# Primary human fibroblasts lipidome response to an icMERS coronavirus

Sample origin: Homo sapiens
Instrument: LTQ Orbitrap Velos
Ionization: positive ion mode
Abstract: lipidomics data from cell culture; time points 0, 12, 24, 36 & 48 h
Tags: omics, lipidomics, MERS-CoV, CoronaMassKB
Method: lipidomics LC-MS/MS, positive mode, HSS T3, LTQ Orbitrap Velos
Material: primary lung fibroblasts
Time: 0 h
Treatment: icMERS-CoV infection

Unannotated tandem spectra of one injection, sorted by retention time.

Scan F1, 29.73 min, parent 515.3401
  peak_mz intensity
===================
  176.979       4.0
  195.909       4.4
  277.957       4.2
  347.144       6.8
  378.081       4.6
  391.027       4.4
  400.252       4.1
  403.203      22.5
  441.255      39.3
  459.266     100.0

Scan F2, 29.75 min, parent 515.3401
  peak_mz intensity
===================
  329.273       8.0
  349.387       3.3
  383.173       2.7
  398.426       3.1
  411.380       2.5
  415.477       3.4
  425.495       2.6
  429.710       5.4
  430.494       3.8
  439.505       2.8
  441.286      11.6
  457.763       6.3
  458.451       4.1
  459.447     100.0
  469.560       4.0
  470.350       3.1
  479.731       4.1
  487.905       5.0
  496.810       4.2
  497.568      35.3
  498.446       6.5
  506.654       8.3

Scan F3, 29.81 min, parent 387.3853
  peak_mz intensity
===================
  324.300      10.3
  325.335      23.2
  326.361     100.0
  369.348       3.4

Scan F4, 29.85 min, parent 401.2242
  peak_mz intensity
===================
  311.295     100.0
  312.298      27.9
  345.162      19.1
  401.224      85.1

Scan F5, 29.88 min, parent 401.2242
  peak_mz intensity
===================
  301.317       3.2
  311.382     100.0
  312.351      27.2
  323.844       2.3
  345.402      10.0
  346.346       2.5
  365.452       5.5

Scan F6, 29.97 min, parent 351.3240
  peak_mz intensity
===================
   95.035       8.3
  109.085      11.9
  123.022       5.7
  125.011       6.3
  141.140       7.9
  155.083       9.6
  183.130       4.2
  197.254       7.2
  207.212       9.1
  221.257       4.1
  225.176       5.0
  239.296       6.1
  249.284       6.1
  253.243       8.0
  267.117       5.4
  281.282       6.2
  291.353       5.5
  293.279      11.9
  305.265       8.0
  315.287      30.8
  333.376     100.0
  334.167       6.9

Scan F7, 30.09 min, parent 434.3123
  peak_mz intensity
===================
  113.116       5.0
  127.108       5.3
  133.062       4.4
  171.938       4.7
  270.322       4.2
  300.320       8.5
  305.289       5.5
  312.310       5.4
  321.281       6.6
  322.717      13.6
  324.978       5.2
  336.174       7.1
  358.062       7.6
  375.381      11.6
  376.393      12.3
  378.461       8.7
  389.202      13.2
  399.194      12.5
  402.394      11.6
  415.436      10.0
  416.407     100.0
  417.387      29.5

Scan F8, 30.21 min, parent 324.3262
  peak_mz intensity
===================
   97.092       5.5
  111.064      14.7
  123.106       8.4
  137.110       7.3
  151.078       6.3
  163.039      12.7
  181.065       5.3
  208.251       7.4
  216.181       7.0
  222.063      13.2
  227.262       7.8
  234.218       5.5
  237.227       7.3
  262.250       6.4
  264.272      16.3
  267.290       7.2
  278.345       6.1
  279.314      19.0
  282.206       6.5
  294.285       9.1
  306.339     100.0
  307.376      29.0

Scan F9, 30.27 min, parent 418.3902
  peak_mz intensity
===================
   95.090       6.7
   97.046       5.2
  111.070       5.4
  113.070      27.0
  121.024       5.5
  123.040       3.3
  131.064     100.0
  135.035       3.4
  138.104       4.7
  141.083       5.7
  152.952       3.6
  163.062       3.8
  180.093       3.3
  296.323       3.6
  297.332       3.5
  355.348       5.5
  359.389       3.3
  362.359       8.7
  369.250       3.3
  383.305       3.6
  400.416      20.9
  401.321      21.9

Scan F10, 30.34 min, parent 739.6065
  peak_mz intensity
===================
  252.022      18.9
  381.306      21.8
  399.378      77.9
  483.366      25.0
  523.283      17.8
  597.674      21.5
  598.462      18.1
  605.479      32.5
  608.686      18.8
  641.931      38.6
  650.267      13.7
  654.223      19.9
  655.327      15.3
  665.625     100.0
  669.709      18.1
  677.344      36.0
  679.632      80.6
  681.468      21.2
  697.276      14.6
  703.513      26.9
  721.554      89.7
  722.609      14.3

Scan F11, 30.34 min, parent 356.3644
  peak_mz intensity
===================
   91.095       7.0
   92.893       9.1
  128.955      10.8
  177.144       9.0
  268.003       9.6
  282.315      35.6
  286.010      29.6
  287.007      15.0
  295.300      24.1
  296.330      20.3
  310.312      16.6
  326.343      12.7
  338.343     100.0

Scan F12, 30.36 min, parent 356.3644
  peak_mz intensity
===================
  107.128      11.6
  117.036      14.1
  125.063      16.9
  136.167      14.9
  158.165      29.4
  196.171      22.1
  213.242      20.2
  231.282      11.5
  234.201      22.6
  255.177      14.1
  265.281      23.4
  268.333      66.4
  282.317      55.1
  286.147      20.2
  291.364      14.9
  292.843      14.4
  297.304      11.3
  300.281      30.0
  308.350      13.9
  313.278      25.4
  326.261      18.2
  339.403     100.0

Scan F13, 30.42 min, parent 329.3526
  peak_mz intensity
===================
   98.984     100.0
  130.061       5.4
  174.992      12.9
  176.989       9.4
  183.064       9.7
  209.096       9.8
  212.236       7.8
  226.886      29.1
  255.119       8.1
  268.266      13.8
  311.316       5.6

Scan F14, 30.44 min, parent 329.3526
  peak_mz intensity
===================
  140.181       5.6
  149.022       6.4
  157.098       5.4
  162.969       4.0
  175.021      11.0
  177.005       6.8
  183.120       5.8
  189.231       7.0
  203.207      12.6
  213.149      14.2
  245.309       5.4
  251.084      40.9
  253.087      66.1
  254.316       6.0
  255.161      19.9
  268.244      10.5
  269.177       9.8
  273.334      10.9
  284.356     100.0
  287.238       8.4
  311.323      21.0
  312.328      16.2

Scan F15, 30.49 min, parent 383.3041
  peak_mz intensity
===================
   95.076       4.4
   96.092       6.1
   99.101       7.5
  113.055       4.3
  124.001       5.9
  125.157       4.2
  153.168       3.8
  157.194       4.3
  169.085      11.6
  184.134       3.8
  225.107       6.2
  228.237      15.4
  257.270       4.9
  273.184       7.9
  295.235       8.3
  323.291      42.2
  325.332      12.0
  340.363       6.2
  341.401      22.8
  354.389       4.3
  365.303     100.0
  366.413      14.1

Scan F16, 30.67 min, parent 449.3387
  peak_mz intensity
===================
  151.106       4.0
  193.072       7.6
  209.229       8.7
  239.271       5.7
  244.280       5.7
  306.376       3.5
  364.190       5.2
  376.349       3.9
  377.448       5.1
  386.240       3.7
  389.388      23.3
  390.333       5.9
  391.458       8.6
  393.354       7.4
  394.348       3.7
  403.492       4.8
  411.197       7.0
  421.507       7.9
  430.686      13.2
  431.463     100.0
  432.451      17.3
  438.457       5.3

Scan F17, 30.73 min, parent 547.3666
  peak_mz intensity
===================
  163.161       8.6
  199.084       6.5
  226.008       6.7
  246.172       6.6
  417.429       6.7
  428.527       7.2
  445.145       8.4
  446.523       7.2
  459.386       6.3
  463.201       6.4
  470.470       6.7
  487.461      19.4
  488.426       8.9
  489.520      11.2
  493.419       8.4
  502.279      15.3
  505.378      17.7
  511.439      12.2
  529.545     100.0
  530.493      34.6
  531.537       6.0
  538.653      16.8

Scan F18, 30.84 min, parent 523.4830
  peak_mz intensity
===================
  184.098       6.2
  200.016       5.8
  233.272       7.8
  268.275       6.8
  309.301       7.3
  325.359       8.1
  375.464      11.4
  385.262       6.3
  393.474      14.9
  396.423       8.8
  401.266      12.5
  422.457       5.9
  439.211      14.3
  441.519       8.7
  449.294       8.2
  463.383      21.2
  465.446      16.6
  479.466       6.4
  487.491      29.5
  498.202       6.9
  505.440     100.0
  506.520      57.5

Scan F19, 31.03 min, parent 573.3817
  peak_mz intensity
===================
  271.183      10.0
  313.330      13.9
  321.292       6.5
  365.151       9.0
  385.393       8.4
  488.110       7.0
  489.140      16.4
  491.484      11.6
  503.684       8.1
  504.956      11.2
  510.766       6.9
  513.210      12.2
  514.623      12.2
  529.031      10.2
  531.298       7.5
  537.583      12.7
  538.444       9.6
  554.747      34.6
  555.615     100.0
  556.497      14.4
  561.110       6.7
  564.905       7.6

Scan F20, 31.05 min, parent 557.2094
  peak_mz intensity
===================
  183.107      14.1
  340.119      17.4
  539.330      25.1
  540.227     100.0
  549.242       3.0

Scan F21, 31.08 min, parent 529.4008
  peak_mz intensity
===================
  211.052       8.4
  267.115      18.9
  361.156       7.4
  417.219     100.0
  473.282      89.9

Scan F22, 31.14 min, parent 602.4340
  peak_mz intensity
===================
  327.382      23.3
  396.417      14.3
  464.366      11.5
  481.500      11.7
  514.688      26.8
  515.490      35.9
  517.110      21.9
  521.476      16.0
  522.424      10.0
  523.924      10.4
  543.581      12.2
  544.407      12.0
  545.458      15.6
  553.432      17.3
  555.467      23.9
  557.638      21.5
  558.568      11.2
  564.492      10.6
  565.990      14.9
  576.348      17.7
  584.420      89.8
  585.453     100.0

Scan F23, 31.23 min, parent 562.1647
  peak_mz intensity
===================
  122.128       2.3
  195.207       2.7
  242.306       2.5
  270.243       4.9
  274.218       4.0
  361.285     100.0
  362.287      20.8
  384.128       2.5
  401.169       2.7
  403.202       9.9
  404.206      30.8
  405.208       8.1
  430.134       2.6
  459.269       7.2
  460.269      39.8
  461.272      21.9
  516.333      18.9
  517.332       8.5
  529.837       2.6
  562.163      14.8

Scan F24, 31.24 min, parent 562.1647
  peak_mz intensity
===================
  361.320      34.4
  362.401       9.5
  501.571       2.5
  502.566       4.0
  505.476       2.5
  515.417       8.9
  516.420     100.0
  517.392      92.4
  543.526       6.0
  544.561       4.8

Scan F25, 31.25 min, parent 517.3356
  peak_mz intensity
===================
  291.079       3.0
  292.082       6.6
  293.084       4.3
  347.141      10.1
  348.144      33.5
  349.147      35.9
  403.203       9.0
  404.207      56.2
  405.210     100.0
  460.269       4.1
  461.273      15.9

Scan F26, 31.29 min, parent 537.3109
  peak_mz intensity
===================
  277.962       6.4
  282.103       5.8
  300.309       4.8
  337.301       4.0
  339.252       5.4
  407.313       7.4
  408.498       4.7
  415.411       6.4
  423.518       5.3
  449.444       5.3
  463.246       5.3
  476.803       4.2
  477.491      19.0
  479.405      19.4
  481.517       4.6
  495.239       4.2
  501.339       6.2
  504.162      39.1
  505.430       5.1
  518.569       5.5
  519.535      59.2
  520.313     100.0

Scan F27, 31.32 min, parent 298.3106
  peak_mz intensity
===================
   68.996       4.8
   83.105       4.7
   84.107       9.6
   97.094      10.2
  125.110       2.7
  135.066       2.7
  172.111       5.3
  193.206       3.3
  195.085       3.2
  200.151       3.6
  214.213      11.3
  227.246       4.5
  236.171       4.4
  237.270       2.5
  239.156       6.2
  242.253       2.3
  253.234       2.9
  256.238      10.9
  262.293       6.4
  270.288       3.2
  280.249     100.0
  281.341       4.4

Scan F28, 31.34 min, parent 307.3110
  peak_mz intensity
===================
  109.089       6.4
  111.060       5.6
  121.153       6.4
  123.097       9.9
  135.014       8.3
  139.059       3.5
  141.106       6.1
  149.131       9.7
  163.117      10.0
  169.984       4.4
  191.246       7.2
  205.179       6.4
  209.156       5.7
  221.238       7.7
  232.088       3.8
  233.280      14.4
  247.110       4.1
  251.229       7.1
  261.222       4.3
  277.206       4.6
  289.255     100.0
  290.206      13.0

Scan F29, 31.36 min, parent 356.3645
  peak_mz intensity
===================
   90.032       9.7
  108.980       2.1
  154.081       4.5
  229.253       2.6
  243.239       3.4
  245.203       2.8
  249.168       2.7
  252.140       4.1
  265.258       5.2
  273.274       3.0
  284.288       2.2
  297.226       3.2
  301.271       3.2
  311.284      16.8
  320.366       4.4
  321.331       2.2
  324.333      52.3
  326.362       8.6
  338.269     100.0
  339.234      24.2
  340.184       2.9

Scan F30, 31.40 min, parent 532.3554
  peak_mz intensity
===================
  128.966      11.1
  163.005      11.1
  221.247      12.5
  239.908      12.6
  305.345      10.2
  406.049      18.6
  413.217      15.8
  420.247      18.9
  447.366      34.9
  455.420      15.5
  469.439      23.3
  471.379      12.6
  472.517      42.7
  473.513      29.8
  475.825      56.1
  476.431      83.4
  487.438      18.5
  489.878      13.5
  490.592      13.4
  497.477      18.2
  514.616     100.0
  515.527      56.1
